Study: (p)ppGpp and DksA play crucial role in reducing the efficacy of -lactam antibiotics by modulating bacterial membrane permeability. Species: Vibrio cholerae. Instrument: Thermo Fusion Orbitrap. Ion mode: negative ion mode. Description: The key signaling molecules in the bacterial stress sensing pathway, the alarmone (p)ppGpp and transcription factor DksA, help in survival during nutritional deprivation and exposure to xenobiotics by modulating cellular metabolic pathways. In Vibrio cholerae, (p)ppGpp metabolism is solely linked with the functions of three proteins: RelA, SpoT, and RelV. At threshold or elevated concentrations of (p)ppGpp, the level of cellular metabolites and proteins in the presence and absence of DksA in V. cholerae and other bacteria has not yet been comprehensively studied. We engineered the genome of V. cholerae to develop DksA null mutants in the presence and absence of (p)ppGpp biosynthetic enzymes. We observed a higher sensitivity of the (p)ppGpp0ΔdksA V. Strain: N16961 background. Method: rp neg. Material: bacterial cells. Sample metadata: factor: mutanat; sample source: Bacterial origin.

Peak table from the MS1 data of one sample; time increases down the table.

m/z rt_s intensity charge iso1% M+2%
172.830 226 8.8e3 - - -
238.109 226 6.4e3 - - -
174.002 226 6.2e3 - - -
507.876 226 4.1e3 - - -
437.849 226 3.9e3 - - -
158.847 226 3.8e3 - - -
125.024 226 3.6e3 - - -
159.007 226 3.4e3 - - -
123.020 226 3.0e3 - - -
551.082 228 1.7e4 - - -
310.931 228 1.5e4 - - -
333.938 228 1.2e4 - - -
378.919 228 1.0e4 - - -
394.891 228 1.0e4 - - -
384.936 228 9.6e3 - - -
411.882 228 6.9e3 - - -
172.868 228 5.9e3 - - -
100.004 228 5.9e3 - - -
178.087 228 5.7e3 - - -
162.940 228 3.7e3 - - -
191.946 230 3.2e4 - - -
104.954 230 1.9e4 - - -
90.993 230 1.3e4 - - -
135.031 230 3.7e3 - - -
625.161 231 1.2e4 - - -
73.029 231 4.2e3 - - -
219.952 231 2.6e3 - - -
327.029 233 2.3e4 - - -
471.036 233 2.1e4 - - -
420.039 233 2.1e4 - - -
366.999 233 1.3e4 - - -
393.020 233 1.3e4 - - -
428.986 233 1.3e4 - - -
217.119 233 1.2e4 - - -
357.105 233 9.4e3 - - -
383.043 235 2.2e4 - - -
365.051 235 1.9e4 - - -
479.983 235 1.9e4 - - -
381.054 235 1.8e4 - - -
68.996 235 5.9e3 - - -
478.058 235 4.5e3 - - -
150.042 237 3.6e4 - - -
640.135 237 2.9e4 - - -
635.143 237 1.9e4 - - -
91.235 237 5.1e3 - - -
593.156 237 4.6e3 - - -
376.067 239 1.7e4 - - -
435.050 239 1.4e4 - - -
351.069 239 5.8e3 - - -
200.056 240 2.4e4 - - -
335.891 240 1.9e4 - - -
227.894 240 1.2e4 - - -
135.902 240 1.2e4 - - -
208.933 240 4.7e3 - - -
131.035 242 3.4e4 - - -
603.661 242 3.1e4 2 52 -
267.848 242 2.9e4 - - -
878.176 242 2.3e4 1 32 -
418.093 242 1.8e4 - - -
900.157 242 8.1e3 - - -
242.888 242 6.7e3 - - -
137.035 242 5.5e3 - - -
403.879 242 3.7e3 - - -
263.856 242 3.3e3 - - -
478.114 244 3.5e4 1 17 -
207.837 244 3.2e4 - - -
243.899 244 2.8e4 - - -
229.874 244 2.4e4 - - -
332.147 244 2.2e4 - - -
197.808 244 2.0e4 - - -
195.811 244 1.7e4 - - -
144.066 244 1.2e4 - - -
224.921 244 1.1e4 - - -
163.941 244 1.1e4 - - -
199.805 244 8.9e3 - - -
172.868 244 7.0e3 - - -
465.040 244 6.9e3 - - -
216.880 244 6.2e3 - - -
292.909 244 6.1e3 - - -
253.827 244 6.0e3 - - -
101.941 244 5.8e3 - - -
184.916 244 5.7e3 - - -
155.010 244 4.9e3 - - -
193.035 244 4.7e3 - - -
204.925 244 4.4e3 - - -
488.829 244 4.3e3 - - -
309.856 244 3.3e3 - - -
221.843 246 3.3e4 - - -
352.854 246 1.2e4 - - -
420.841 246 6.9e3 - - -
297.901 246 5.8e3 - - -
219.863 246 5.7e3 - - -
258.819 246 5.6e3 - - -
161.850 246 5.3e3 - - -
324.881 246 5.1e3 - - -
163.929 246 4.4e3 - - -
146.046 246 4.3e3 - - -
182.897 246 3.6e3 - - -
385.874 246 3.4e3 - - -
475.837 246 3.1e3 - - -
234.856 246 2.9e3 - - -
319.066 247 3.4e4 - - -
217.866 247 2.8e4 - - -
502.632 247 1.5e4 - - -
90.995 247 1.1e4 - - -
99.045 247 8.3e3 - - -
73.029 247 5.7e3 - - -
365.884 247 5.3e3 - - -
323.900 247 5.2e3 - - -
153.868 247 4.8e3 - - -
189.871 247 4.6e3 - - -
255.922 247 4.5e3 - - -
324.943 247 4.1e3 - - -
182.919 247 3.7e3 - - -
286.909 247 3.7e3 - - -
146.932 247 3.3e3 - - -
132.868 249 2.8e4 - - -
374.087 249 2.7e4 - - -
375.878 249 1.7e4 - - -
662.217 249 1.2e4 - - -
245.895 249 1.2e4 - - -
209.834 249 1.1e4 - - -
209.919 249 9.8e3 - - -
187.874 249 6.7e3 - - -
320.904 249 6.5e3 - - -
320.864 249 6.1e3 - - -
604.665 249 5.6e3 - - -
320.886 249 5.3e3 - - -
462.879 249 4.6e3 - - -
173.045 249 4.3e3 - - -
94.995 249 4.2e3 - - -
311.944 249 4.1e3 - - -
520.911 249 4.0e3 - - -
126.881 249 3.8e3 - - -
261.813 249 3.4e3 - - -
102.933 249 3.2e3 - - -
101.024 251 3.6e4 - - -
117.019 251 3.2e4 - - -
192.929 251 2.8e4 - - -
83.050 251 2.6e4 - - -
257.914 251 2.3e4 - - -
125.873 251 1.3e4 - - -
171.030 251 1.3e4 - - -
127.870 251 8.0e3 - - -
223.840 251 7.5e3 - - -
511.792 251 6.4e3 - - -
163.847 251 5.2e3 - - -
115.015 251 4.9e3 - - -
357.873 251 4.9e3 - - -
492.806 251 3.6e3 - - -
379.931 251 3.4e3 - - -
336.891 251 3.4e3 - - -
271.835 251 3.4e3 - - -
264.935 251 3.3e3 - - -
325.906 251 3.0e3 - - -
153.900 251 2.7e3 - - -
303.914 253 2.4e4 - - -
150.983 253 1.3e4 - - -
557.121 253 1.1e4 - - -
208.937 253 8.7e3 - - -
226.909 253 8.3e3 - - -
307.856 253 6.8e3 - - -
141.868 253 6.7e3 - - -
349.027 253 6.6e3 - - -
164.947 253 6.5e3 - - -
460.856 253 6.1e3 - - -
122.894 253 4.5e3 - - -
300.902 253 4.4e3 - - -
424.818 253 4.4e3 - - -
433.837 253 4.3e3 - - -
148.939 253 3.9e3 - - -
391.897 253 3.5e3 - - -
303.896 253 3.4e3 - - -
307.896 253 3.3e3 - - -
599.647 254 1.2e4 - - -
615.112 254 7.4e3 - - -
136.863 254 7.3e3 - - -
484.049 254 5.9e3 - - -
325.901 254 5.3e3 - - -
356.831 254 5.3e3 - - -
91.235 254 5.2e3 - - -
392.868 254 5.1e3 - - -
531.884 254 4.2e3 - - -
481.071 254 4.2e3 - - -
261.851 254 4.0e3 - - -
240.903 254 3.9e3 - - -
112.004 254 3.8e3 - - -
463.896 254 3.7e3 - - -
176.960 254 3.6e3 - - -
211.915 254 3.5e3 - - -
222.830 254 3.3e3 - - -
365.849 254 3.0e3 - - -
442.053 256 1.9e4 2 36 -
354.106 256 1.2e4 - - -
468.508 256 7.8e3 - - -
343.199 256 7.8e3 - - -
241.899 256 7.7e3 - - -
256.822 256 6.8e3 - - -
142.996 256 6.4e3 - - -
199.899 256 5.3e3 - - -
168.949 256 5.2e3 - - -
141.019 256 5.0e3 - - -
469.913 256 4.8e3 - - -
456.879 256 4.0e3 - - -
159.879 256 3.9e3 - - -
142.975 256 3.8e3 - - -
224.909 256 3.8e3 - - -
158.046 256 3.3e3 - - -
159.986 256 3.3e3 - - -
214.880 258 2.9e4 - - -
282.841 258 6.1e3 - - -
537.901 258 5.3e3 - - -
147.970 258 3.8e3 - - -
190.018 260 3.1e4 - - -
259.816 260 2.7e4 - - -
346.162 260 2.4e4 - - -
130.944 260 2.3e4 - - -
315.833 260 2.2e4 - - -
806.343 260 2.2e4 - - -
618.148 260 1.9e4 - - -
633.111 260 1.8e4 - - -
164.836 260 1.7e4 - - -
317.831 260 1.5e4 - - -
353.183 260 1.3e4 - - -
607.643 260 9.3e3 - - -
112.040 260 7.9e3 - - -
191.855 260 7.7e3 - - -
185.866 260 5.8e3 - - -
172.958 260 3.4e3 - - -
220.845 260 2.9e3 - - -
143.865 262 4.4e3 - - -
302.991 262 4.2e3 - - -
217.850 262 4.1e3 - - -
735.306 263 2.2e4 - - -
312.067 263 2.1e4 - - -
671.149 263 7.7e3 - - -
174.829 263 4.7e3 - - -
177.040 263 3.8e3 - - -
365.884 265 5.4e3 - - -
136.892 265 4.6e3 - - -
196.944 265 3.4e3 - - -
584.174 267 3.4e4 2 50 -
308.994 267 2.6e4 - - -
232.059 267 2.3e4 - - -
164.072 267 2.2e4 - - -
233.020 267 2.1e4 - - -
78.959 267 1.6e4 - - -
610.630 267 1.6e4 2 48 -
805.146 267 1.5e4 - - -
573.668 267 1.4e4 - - -
173.045 267 4.8e3 - - -
146.932 267 3.3e3 - - -
100.933 269 2.7e4 - - -
446.072 269 6.3e3 - - -
207.976 269 3.8e3 - - -
275.906 270 8.7e3 - - -
456.879 270 4.3e3 - - -
235.909 270 4.2e3 - - -
263.956 270 3.9e3 - - -
92.010 270 3.6e3 - - -
146.988 270 3.2e3 - - -
137.899 270 3.1e3 - - -
280.938 270 3.1e3 - - -
409.006 272 2.4e4 - - -
471.065 272 9.6e3 - - -
444.467 272 8.7e3 - - -
449.588 272 8.1e3 - - -
458.078 272 7.9e3 - - -
90.774 272 5.3e3 - - -
241.899 272 5.2e3 - - -
224.909 272 3.7e3 - - -
211.915 272 3.4e3 - - -
286.177 274 2.5e4 - - -
258.146 274 1.3e4 - - -
450.080 274 1.0e4 - - -
119.907 274 6.7e3 - - -
245.895 274 6.5e3 - - -
819.020 274 6.5e3 - - -
122.894 274 4.9e3 - - -
365.889 274 4.5e3 - - -
145.942 274 4.4e3 - - -
189.871 274 4.2e3 - - -
361.872 274 4.0e3 - - -
461.226 276 2.9e4 - - -
243.899 276 1.8e4 - - -
179.035 276 1.0e4 - - -
307.896 276 5.1e3 - - -
174.829 276 4.9e3 - - -
118.933 276 3.9e3 - - -
766.108 276 3.6e3 - - -
316.188 277 7.0e3 - - -
136.910 277 5.8e3 - - -
269.838 277 4.3e3 - - -
102.933 277 4.0e3 - - -
222.950 277 3.6e3 - - -
163.897 279 6.8e3 - - -
167.837 279 5.7e3 - - -
324.943 279 4.9e3 - - -
191.020 279 4.5e3 - - -
169.834 279 4.3e3 - - -
281.854 279 4.2e3 - - -
433.837 279 4.1e3 - - -
262.912 279 3.9e3 - - -
602.672 281 1.2e4 - - -
244.130 281 1.2e4 - - -
90.995 281 9.5e3 - - -
211.918 281 8.3e3 - - -
315.168 281 5.7e3 - - -
324.881 281 5.6e3 - - -
259.023 281 3.9e3 - - -
113.926 281 3.8e3 - - -
384.863 281 3.5e3 - - -
325.862 283 1.6e4 - - -
90.993 283 1.4e4 - - -
209.949 283 1.2e4 - - -
663.227 283 4.9e3 - - -
173.118 283 3.5e3 - - -
261.813 283 3.4e3 - - -
437.849 283 3.3e3 - - -
112.999 285 1.7e4 - - -
306.938 285 1.5e4 - - -
327.118 285 8.2e3 - - -
462.879 285 6.7e3 - - -
460.856 285 5.6e3 - - -
182.897 285 4.6e3 - - -
217.850 285 4.1e3 - - -
193.952 285 3.7e3 - - -
248.887 285 3.7e3 - - -
507.876 285 3.6e3 - - -
561.540 286 2.2e4 2 49 -
91.015 286 1.1e4 - - -
633.217 286 1.1e4 - - -
346.162 286 9.3e3 - - -
136.863 286 6.9e3 - - -
388.891 286 6.6e3 - - -
385.880 286 4.5e3 - - -
511.792 286 3.9e3 - - -
227.967 286 2.8e3 - - -
116.035 288 3.0e4 - - -
416.847 288 6.9e3 - - -
587.996 288 6.0e3 - - -
149.024 288 5.6e3 - - -
126.881 288 4.3e3 - - -
163.847 288 4.2e3 - - -
488.829 288 4.1e3 - - -
201.125 290 3.1e4 - - -
127.015 290 1.7e4 - - -
207.919 290 1.6e4 - - -
134.988 290 3.8e3 - - -
266.851 290 3.7e3 - - -
274.996 290 3.3e3 - - -
214.953 290 3.1e3 - - -
113.000 290 2.9e3 - - -
134.047 292 3.2e4 - - -
472.103 292 1.9e4 - - -
257.919 292 4.6e3 - - -
123.946 292 4.3e3 - - -
162.893 292 3.1e3 - - -
187.109 293 2.7e4 - - -
279.857 293 7.6e3 - - -
392.868 293 5.9e3 - - -
330.899 293 3.5e3 - - -
486.903 293 3.3e3 - - -
296.891 293 2.8e3 - - -
450.827 293 2.8e3 - - -
189.858 295 3.4e4 - - -
146.988 295 3.9e3 - - -
506.093 297 5.9e3 - - -
91.235 297 5.3e3 - - -
325.907 297 4.6e3 - - -
412.899 297 2.8e3 - - -
245.114 299 1.7e4 - - -
157.051 299 1.1e4 - - -
340.900 299 4.9e3 - - -
158.847 299 3.2e3 - - -
91.014 300 1.6e4 - - -
90.993 300 1.4e4 - - -
185.057 300 1.0e4 - - -
197.852 300 9.2e3 - - -
208.937 300 9.1e3 - - -
136.863 300 7.3e3 - - -
197.057 300 6.3e3 - - -
201.077 300 5.3e3 - - -
403.879 300 5.1e3 - - -
187.061 300 4.1e3 - - -
88.012 300 3.9e3 - - -
438.874 300 3.9e3 - - -
240.903 300 3.3e3 - - -
371.901 302 2.3e4 - - -
316.152 302 2.2e4 - - -
231.045 302 1.8e4 - - -
330.167 302 1.2e4 - - -
242.888 302 4.4e3 - - -
88.988 302 3.9e3 - - -
588.898 302 3.8e3 - - -
530.867 302 3.4e3 - - -
181.977 302 3.2e3 - - -
316.875 302 3.1e3 - - -
536.086 302 3.0e3 - - -
134.866 304 1.2e4 - - -
